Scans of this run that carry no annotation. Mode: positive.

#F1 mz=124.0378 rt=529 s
80.049:6 94.014:4 111.014:5 113.966:3 124.037:100

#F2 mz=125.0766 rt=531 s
80.046:24 83.060:20 84.959:100 102.969:21 115.961:11

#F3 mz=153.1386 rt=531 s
102.948:9 113.963:8 131.974:15 134.972:7 143.025:11 153.138:100

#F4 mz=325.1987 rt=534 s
81.067:9 95.015:8 147.007:11 151.014:8 159.007:7 181.152:6 191.022:5 201.034:9 223.097:5 230.803:4 236.126:7 245.228:14 246.967:6 254.847:9 261.891:9 269.128:5 278.962:8 282.929:8 283.134:6 300.907:5 308.925:7 325.200:100

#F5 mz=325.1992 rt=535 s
118.031:7 141.949:7 149.008:15 267.999:9 285.053:3 295.073:4 303.920:7 309.263:6 319.201:4 323.137:8 323.245:6 325.199:100

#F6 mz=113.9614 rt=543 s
74.934:18 90.947:20 101.002:22 103.108:22 110.012:23 113.963:100

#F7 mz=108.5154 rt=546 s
87.002:100 88.001:23 96.006:53 105.013:30

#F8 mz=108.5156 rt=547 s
85.999:24 96.008:100 98.013:33 98.949:22 105.010:37 105.027:25 105.900:18

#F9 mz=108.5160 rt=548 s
86.006:10 87.002:100 96.007:32

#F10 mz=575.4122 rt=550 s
147.012:4 153.125:4 247.028:3 247.240:5 299.195:4 307.095:5 307.213:4 319.190:5 338.109:5 340.224:5 425.315:4 425.815:4 433.916:5 452.673:5 453.151:4 484.507:4 526.512:4 528.495:4 568.410:5 572.458:6 573.241:4 575.411:100

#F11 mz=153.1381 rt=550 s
108.959:11 113.960:12 131.969:13 133.923:18 136.039:8 153.137:100

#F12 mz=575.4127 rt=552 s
88.970:8 187.991:8 257.939:8 272.897:8 326.956:7 348.908:7 375.445:8 398.260:8 399.276:13 402.804:10 424.011:6 440.818:6 484.277:7 527.000:7 528.604:8 529.092:7 539.486:9 540.139:7 541.002:16 567.302:8 572.322:7 575.413:100

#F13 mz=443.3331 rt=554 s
121.100:4 184.076:3 248.076:4 256.002:3 286.190:4 293.173:4 328.049:3 335.167:6 338.211:3 352.789:3 363.812:3 364.137:4 374.440:4 377.291:4 391.044:4 407.210:3 413.508:4 420.808:4 426.315:4 429.756:5 441.293:7 443.333:100

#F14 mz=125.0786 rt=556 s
84.043:73 84.956:100 91.010:100 98.017:59 102.988:46 116.963:93

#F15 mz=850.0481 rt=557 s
215.973:5 228.908:5 324.245:6 342.053:7 343.112:6 354.290:5 385.273:19 451.961:5 464.183:5 474.141:5 501.010:6 564.955:6 594.136:5 675.974:8 682.661:5 683.404:6 742.220:6 808.001:100 809.022:12 846.942:6 848.518:6 850.054:31

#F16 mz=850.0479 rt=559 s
117.065:8 194.940:10 198.980:9 213.153:10 247.149:9 286.239:13 295.900:11 317.935:8 337.941:9 386.280:15 414.166:10 482.197:9 543.977:9 563.970:21 627.258:10 675.980:20 676.988:9 693.988:9 695.398:9 718.620:9 808.001:100 808.996:24

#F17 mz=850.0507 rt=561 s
175.049:12 184.071:15 227.930:11 261.160:14 285.244:19 322.272:13 331.249:12 348.969:12 359.956:15 385.269:26 492.283:11 513.834:15 644.828:12 663.993:13 675.981:18 761.520:12 807.930:12 808.005:100 808.975:17 809.014:11 847.263:12 850.044:67

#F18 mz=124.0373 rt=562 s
78.022:6 81.937:7 83.923:7 96.062:9 100.014:7 100.031:10 113.961:8 115.963:9 124.038:100

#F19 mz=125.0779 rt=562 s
82.924:42 84.926:26 84.955:74 96.041:40 107.060:36 115.959:100 116.964:53

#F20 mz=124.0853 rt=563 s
80.048:5 84.043:4 124.086:100

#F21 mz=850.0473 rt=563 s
158.968:16 184.070:35 251.112:13 258.063:20 286.067:23 289.169:15 299.261:23 377.252:15 385.272:49 469.408:14 490.183:13 550.744:14 622.184:15 651.476:18 675.975:20 693.969:17 746.533:14 774.437:16 802.907:14 807.990:100 808.999:19 850.055:58

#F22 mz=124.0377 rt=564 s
80.046:7 83.059:6 90.943:5 113.964:8 115.962:4 124.038:100

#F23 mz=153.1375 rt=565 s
125.964:9 127.978:15 131.977:6 133.927:8 135.088:9 135.930:14 153.139:100

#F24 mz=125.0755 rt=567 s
82.940:44 84.055:52 84.955:27 100.936:37 115.961:96 116.970:100

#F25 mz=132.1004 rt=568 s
76.025:5 86.094:76 109.018:5 113.962:4 118.022:4 118.909:4 121.962:33 132.100:100

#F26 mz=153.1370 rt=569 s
83.058:4 98.982:4 111.966:3 112.954:3 121.022:6 131.028:11 133.931:11 134.954:3 135.090:3 135.925:9 136.079:8 148.025:4 153.138:100

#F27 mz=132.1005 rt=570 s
86.092:34 87.999:10 90.974:6 97.009:6 111.016:5 113.970:11 115.975:10 119.022:8 121.964:34 126.919:7 132.100:100

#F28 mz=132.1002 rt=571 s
86.094:100 113.962:10 121.020:6 121.966:61 122.013:7 123.961:19 132.100:69

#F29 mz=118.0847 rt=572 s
76.931:3 98.947:3 118.084:100

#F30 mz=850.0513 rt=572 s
105.071:16 133.099:14 176.109:17 177.980:13 184.070:13 299.262:17 315.264:13 344.070:13 362.043:14 385.273:42 451.964:16 485.038:20 577.532:17 593.148:13 645.817:14 655.994:14 675.992:16 676.984:18 808.000:100 809.004:61 824.021:18 850.056:36

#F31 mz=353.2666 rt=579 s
83.083:4 123.059:3 147.005:3 149.013:3 182.868:3 184.071:7 216.932:3 249.095:3 260.900:3 264.262:5 265.012:4 297.155:3 311.284:3 314.855:3 331.211:4 335.291:4 337.255:3 350.761:5 351.086:3 351.260:21 351.754:10 353.267:100

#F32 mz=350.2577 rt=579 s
112.027:13 131.003:13 149.023:5 151.936:5 167.090:5 169.023:5 176.075:7 205.040:8 214.868:6 223.048:13 231.145:6 239.243:10 240.149:6 240.240:5 308.161:9 311.863:5 313.203:22 314.275:5 331.215:47 333.224:5 348.277:6 350.260:100

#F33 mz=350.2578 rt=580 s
149.013:8 151.103:5 152.998:4 167.021:14 212.130:5 223.040:7 225.048:4 231.141:10 240.156:7 241.057:5 273.172:4 285.213:4 295.198:5 296.200:5 313.211:5 313.249:5 315.205:5 321.758:4 331.218:31 332.216:7 348.671:4 350.260:100

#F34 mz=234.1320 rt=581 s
81.069:20 83.083:12 111.102:9 115.963:9 116.964:8 123.113:8 126.030:12 141.161:9 146.972:8 152.989:8 155.138:8 157.980:9 164.983:25 165.988:8 166.985:9 168.947:8 169.990:9 174.982:7 187.998:100 191.969:8 205.013:10 208.049:11

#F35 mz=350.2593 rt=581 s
100.992:5 109.099:11 112.033:6 121.031:5 137.099:6 149.014:11 167.025:4 184.072:4 239.235:4 240.153:8 243.085:5 264.273:4 265.107:4 282.104:4 313.203:11 313.270:4 331.217:26 331.286:5 332.215:7 348.225:4 348.284:4 350.257:100

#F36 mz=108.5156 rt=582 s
80.106:21 87.003:100 96.009:40 98.012:19

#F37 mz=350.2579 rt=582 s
85.098:11 95.083:12 111.070:6 121.030:9 130.999:18 149.016:15 184.072:7 216.896:6 222.110:7 223.046:14 231.145:9 239.236:17 240.148:6 257.977:6 307.232:9 313.206:31 313.269:16 331.221:32 332.220:15 333.216:12 344.209:9 350.259:100

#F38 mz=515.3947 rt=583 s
112.027:6 223.050:11 231.141:7 240.151:5 313.205:11 331.214:11 350.257:100 350.707:7 350.763:26 359.258:5 515.397:29

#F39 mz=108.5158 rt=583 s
77.997:44 86.999:19 96.005:78 99.013:100

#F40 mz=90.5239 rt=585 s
79.016:19 85.500:26 87.003:100 87.144:19 88.002:20

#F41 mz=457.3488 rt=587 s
99.985:6 125.059:7 143.018:6 146.066:8 204.045:6 212.921:8 220.999:7 235.035:8 256.937:7 264.272:6 283.839:7 294.265:8 331.214:14 339.225:7 380.255:6 411.241:7 411.831:5 454.460:5 455.154:9 455.223:6 455.328:16 457.349:100

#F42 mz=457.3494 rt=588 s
98.988:9 99.987:8 129.052:6 145.047:7 169.050:7 184.073:6 190.962:7 201.002:6 229.042:8 233.037:6 241.087:10 241.158:9 336.310:10 371.252:7 414.135:6 414.734:9 418.248:12 422.259:12 427.743:7 436.194:6 439.265:10 457.350:100

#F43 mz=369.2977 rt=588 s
90.973:9 131.004:10 137.059:8 170.988:6 172.916:6 184.051:7 185.068:8 187.110:10 197.163:9 206.199:8 227.045:14 235.030:6 238.888:6 248.917:10 287.146:11 287.889:9 310.227:6 319.162:9 328.131:12 328.843:6 351.258:5 369.293:100

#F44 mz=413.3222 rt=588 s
96.919:5 188.860:4 198.082:5 199.024:5 219.174:5 293.896:6 304.861:5 322.660:7 338.291:11 345.946:8 351.022:6 352.179:5 355.189:5 363.253:5 380.763:7 381.249:7 392.257:7 393.195:4 408.728:8 411.188:5 411.296:4 413.321:100

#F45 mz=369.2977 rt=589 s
120.088:7 130.069:7 171.011:7 202.100:6 209.090:5 211.090:10 236.859:5 248.901:6 252.905:7 284.024:8 313.271:6 321.141:6 329.264:8 330.098:8 352.934:7 355.012:6 364.838:6 365.902:7 365.960:6 367.166:8 367.198:5 369.297:100

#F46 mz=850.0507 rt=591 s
119.081:16 168.103:16 204.085:23 243.206:11 265.011:12 279.154:12 357.944:18 385.277:24 469.130:14 567.253:15 602.307:11 655.901:11 684.903:12 725.532:12 784.371:18 788.432:12 808.003:100 809.004:29 809.996:14 829.928:11 847.564:21 850.044:38

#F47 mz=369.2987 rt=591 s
85.069:10 142.933:8 207.110:5 219.125:6 229.046:5 237.198:12 250.889:12 251.858:7 309.345:6 314.177:8 314.960:7 321.940:8 329.868:14 341.226:7 343.131:6 356.312:8 359.253:10 363.967:11 367.141:15 367.213:5 369.298:100

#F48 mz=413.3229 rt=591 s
98.976:5 101.070:6 198.996:6 227.051:5 245.228:5 253.210:6 264.263:6 266.942:5 275.106:6 328.257:6 331.223:5 337.156:5 337.204:12 345.225:5 364.875:5 367.154:7 374.033:5 383.078:6 394.889:5 399.787:6 410.776:6 413.324:100

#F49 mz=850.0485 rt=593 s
86.093:13 125.020:14 138.052:14 183.959:14 270.265:16 286.084:15 296.206:14 385.276:62 387.294:14 431.946:16 564.001:15 572.836:16 583.976:26 624.357:18 634.931:18 675.976:19 693.997:21 807.998:100 809.010:24 846.546:29 847.216:15 847.550:14

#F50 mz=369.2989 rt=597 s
192.176:12 208.881:12 212.847:9 249.152:8 265.048:13 266.864:12 268.922:8 297.874:8 299.154:11 309.329:8 322.034:15 331.118:12 334.175:19 349.183:9 360.749:13 367.183:8 367.212:9 367.268:13 367.331:15 367.373:5 369.299:100

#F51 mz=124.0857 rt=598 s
100.032:9 113.962:4 116.971:10 122.024:8 124.085:100

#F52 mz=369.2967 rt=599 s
90.969:6 136.928:6 172.948:5 175.033:11 181.980:5 185.891:6 250.941:6 255.935:6 274.037:8 277.089:5 309.134:7 311.187:10 327.061:4 347.279:5 365.754:3 367.148:15 367.265:5 369.297:100

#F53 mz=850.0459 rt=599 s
81.065:15 204.087:15 236.022:14 299.274:14 313.217:14 383.276:17 385.271:100 517.294:19 549.917:15 615.971:14 618.385:14 635.977:15 669.596:14 675.979:43 680.880:15 782.522:16 807.903:21 807.991:74 809.156:14 811.426:18 829.608:14 832.523:23

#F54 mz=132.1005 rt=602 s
86.092:96 92.902:8 98.004:11 111.019:23 112.027:11 120.014:7 121.965:43 123.958:11 132.098:100

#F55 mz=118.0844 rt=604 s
76.931:4 94.936:6 103.954:7 118.085:100

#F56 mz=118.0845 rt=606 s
94.941:10 118.083:100

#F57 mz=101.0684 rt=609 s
89.000:10 98.003:14 99.006:7 101.068:100

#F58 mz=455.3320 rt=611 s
95.087:7 115.960:7 136.939:7 142.899:7 145.100:8 192.032:7 214.250:5 240.902:10 242.954:9 279.764:6 283.269:8 317.856:7 326.159:6 342.861:6 369.756:8 385.268:7 387.061:6 422.815:11 430.232:6 443.860:10 452.814:7 455.333:100

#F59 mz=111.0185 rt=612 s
76.044:7 77.996:24 83.995:7 87.003:36 88.002:47 88.996:5 90.948:7 96.007:39 97.008:100 98.006:23 99.011:22 100.012:14 101.006:7 106.013:37 108.014:8 109.013:17

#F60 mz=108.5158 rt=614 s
87.003:100 88.004:41 98.013:38 106.013:33

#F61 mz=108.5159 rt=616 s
86.002:82 87.000:100 96.008:95 102.099:42 104.023:89

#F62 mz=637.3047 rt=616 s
113.042:2 147.118:9 239.041:3 260.993:3 295.108:2 337.025:31 393.087:24 459.153:2 469.120:5 525.179:19 526.215:3 538.508:3 581.242:54 582.199:3 582.248:16 635.459:2 637.307:100

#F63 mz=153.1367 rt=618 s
106.964:5 124.088:7 125.964:7 131.970:7 149.987:5 153.139:100

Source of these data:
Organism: Mus musculus
Mass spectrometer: maXis
Study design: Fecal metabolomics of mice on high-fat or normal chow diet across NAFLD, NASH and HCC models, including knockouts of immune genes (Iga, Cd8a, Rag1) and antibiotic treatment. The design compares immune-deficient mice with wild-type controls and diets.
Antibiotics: none
Extract: ethanol-water (9:1)
Material: feces
Method: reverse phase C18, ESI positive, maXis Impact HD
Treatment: normal chow diet
Health: NASH, no IgA
Genotype: Iga knockout
Strain: C57Bl/6
Time: 6 months
Project: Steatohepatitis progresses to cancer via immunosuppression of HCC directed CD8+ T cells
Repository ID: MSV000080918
